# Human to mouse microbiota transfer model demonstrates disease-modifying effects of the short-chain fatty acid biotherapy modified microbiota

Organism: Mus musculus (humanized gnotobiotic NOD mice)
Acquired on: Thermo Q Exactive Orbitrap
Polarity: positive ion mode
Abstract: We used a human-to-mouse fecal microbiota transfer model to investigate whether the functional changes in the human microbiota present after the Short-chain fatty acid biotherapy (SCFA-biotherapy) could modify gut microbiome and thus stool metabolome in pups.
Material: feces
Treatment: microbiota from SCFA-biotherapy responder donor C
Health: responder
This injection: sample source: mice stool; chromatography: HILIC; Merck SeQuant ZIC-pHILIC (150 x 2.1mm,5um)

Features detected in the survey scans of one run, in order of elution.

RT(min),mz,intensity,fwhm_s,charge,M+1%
2.83,141.1138,1.4e6,105,-,-
2.86,239.1508,1.1e6,82,-,-
2.89,121.0651,2.1e6,36,1,8
2.89,138.0917,9.3e5,41,1,10
3.08,884.5452,2.8e6,14,1,61
3.08,716.5240,9.4e5,29,1,46
3.09,592.4952,1.8e6,21,1,44
3.09,740.5202,1.7e6,17,1,55
3.12,568.4954,1.3e6,19,-,-
3.12,579.4973,9.6e5,19,1,33
3.14,613.5254,1.1e6,26,-,-
3.17,595.4923,1.9e6,24,-,-
3.17,611.1855,1.1e6,12,1,61
3.17,492.4344,1.1e6,14,-,-
3.19,536.1671,3.3e6,13,-,-
3.19,594.5121,2.1e6,25,-,-
3.19,610.1851,1.8e6,13,-,-
3.19,473.3999,1.7e6,16,-,-
3.19,1194.8229,1.6e6,13,1,75
3.19,730.5432,1.3e6,16,-,-
3.19,591.4398,1.2e6,17,-,-
3.19,742.6245,9.6e5,7,1,38
3.20,612.5217,3.0e6,26,-,-
3.20,610.5083,2.5e6,27,-,-
3.20,537.1678,1.9e6,14,-,-
3.20,730.6196,1.4e6,15,1,38
3.20,636.5576,1.1e6,19,1,45
3.20,611.5029,1.1e6,24,-,-
3.22,570.4811,2.3e6,21,-,-
3.22,634.5428,1.7e6,21,-,-
3.22,538.1659,1.3e6,14,1,39
3.22,575.4684,1.2e6,38,1,43
3.22,568.4271,1.0e6,31,1,58
3.22,744.6387,9.9e5,15,1,45
3.23,577.4826,1.9e6,22,1,44
3.23,436.3226,1.8e6,11,1,28
3.23,796.5964,1.7e6,22,1,56
3.23,433.2866,1.3e6,20,-,-
3.23,684.2036,1.3e6,12,1,70
3.23,704.5277,1.3e6,15,-,-
